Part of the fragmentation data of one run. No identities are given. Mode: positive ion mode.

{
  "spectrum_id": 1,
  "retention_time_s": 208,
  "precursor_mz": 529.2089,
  "ms2": [[136.0644,158],[146.0497,206],[277.1289,352],[278.1326,187],[320.1896,158],[321.1196,999],[322.1204,218],[338.1423,160],[428.1993,172],[501.2186,163]]
}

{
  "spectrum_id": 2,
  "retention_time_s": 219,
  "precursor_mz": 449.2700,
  "ms2": [[50.0172,93],[80.9327,83],[105.8656,80],[205.0936,87],[255.9312,83],[256.8415,120],[314.8129,115],[322.0387,85],[447.2451,111],[449.2702,999]]
}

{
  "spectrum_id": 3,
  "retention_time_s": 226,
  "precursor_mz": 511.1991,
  "ms2": [[169.0738,81],[301.1619,115],[316.8158,80],[323.8283,84],[387.2020,82],[444.1267,90],[444.8769,80],[445.3131,102],[449.8467,90],[511.1999,999]]
}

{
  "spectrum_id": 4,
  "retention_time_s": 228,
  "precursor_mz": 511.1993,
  "ms2": [[149.0018,47],[267.0468,42],[298.1684,42],[318.7864,47],[327.1136,42],[408.9375,42],[429.2418,50],[437.1646,42],[499.2584,56],[511.1996,999]]
}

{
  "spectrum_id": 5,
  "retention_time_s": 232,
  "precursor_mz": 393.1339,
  "ms2": [[82.9321,132],[98.0810,161],[195.0416,135],[225.0561,135],[250.0937,128],[269.0482,137],[269.1330,128],[273.1724,135],[303.1593,149],[393.1370,999]]
}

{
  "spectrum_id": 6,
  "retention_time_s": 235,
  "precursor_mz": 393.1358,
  "ms2": [[139.0611,126],[154.0798,86],[157.0778,105],[195.0918,126],[213.1021,98],[253.1355,114],[311.1805,80],[329.1843,74],[349.1124,80],[393.1334,999]]
}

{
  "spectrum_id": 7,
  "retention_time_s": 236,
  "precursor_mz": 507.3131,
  "ms2": [[86.0850,135],[159.1000,132],[183.9918,144],[211.2026,132],[251.1199,141],[257.0710,150],[371.1947,128],[386.4695,157],[461.2133,144],[507.3122,999]]
}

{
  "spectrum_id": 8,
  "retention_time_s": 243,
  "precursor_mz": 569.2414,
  "ms2": [[79.0389,43],[183.0866,42],[216.0605,43],[283.1537,44],[290.1117,48],[345.3927,52],[396.9540,49],[400.9484,53],[534.0588,48],[569.2429,999]]
}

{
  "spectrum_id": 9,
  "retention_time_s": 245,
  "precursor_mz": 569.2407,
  "ms2": [[154.0895,36],[227.1185,48],[267.1602,42],[283.7910,32],[301.0756,32],[347.8168,33],[393.0387,37],[519.2464,33],[566.8710,34],[569.2418,999]]
}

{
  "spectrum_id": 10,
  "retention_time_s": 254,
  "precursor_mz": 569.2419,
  "ms2": [[147.0040,83],[153.0869,88],[188.8613,71],[205.1136,74],[209.0730,76],[325.1750,82],[459.8354,81],[489.8731,70],[567.2216,175],[569.2437,999]]
}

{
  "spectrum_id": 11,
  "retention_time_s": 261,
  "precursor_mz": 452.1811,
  "ms2": [[129.0811,263],[183.0918,330],[203.0627,272],[239.1434,290],[363.1712,268],[385.2543,268],[385.2855,259],[421.2324,259],[434.2071,250],[452.1800,999]]
}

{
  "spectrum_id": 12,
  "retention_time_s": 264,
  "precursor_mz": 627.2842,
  "ms2": [[133.0757,37],[217.1490,34],[267.0433,38],[283.1518,41],[287.9117,41],[413.8157,36],[604.6045,34],[624.9553,36],[625.2665,40],[627.2836,999]]
}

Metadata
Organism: Porites
Mass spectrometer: maXis
Study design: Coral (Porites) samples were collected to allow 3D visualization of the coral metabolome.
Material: coral tissue
Study: 3D Coral Metabolomics
